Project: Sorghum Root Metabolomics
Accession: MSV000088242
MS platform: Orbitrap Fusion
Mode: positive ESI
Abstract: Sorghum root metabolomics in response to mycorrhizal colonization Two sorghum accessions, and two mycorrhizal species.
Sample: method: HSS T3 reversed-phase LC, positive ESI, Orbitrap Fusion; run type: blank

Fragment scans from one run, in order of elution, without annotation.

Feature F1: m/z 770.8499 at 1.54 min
very strong [50-100%]	226.951
strong [20-50%]	158.964
medium [5-20%]	90.976
weak [0-5%]	362.927

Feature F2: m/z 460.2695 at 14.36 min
very strong [50-100%]	119.085
strong [20-50%]	135.080
medium [5-20%]	107.085	399.830

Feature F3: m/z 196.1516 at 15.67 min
very strong [50-100%]	91.057
medium [5-20%]	81.069	81.000	95.015	107.052	93.036	96.995
weak [0-5%]	117.072	105.073	114.073	89.042	109.067

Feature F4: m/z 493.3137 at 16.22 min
very strong [50-100%]	493.314
medium [5-20%]	328.280	330.954	309.813	140.890

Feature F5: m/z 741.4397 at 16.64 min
very strong [50-100%]	741.439
medium [5-20%]	461.206
weak [0-5%]	701.030	447.927	216.845	132.150	197.913
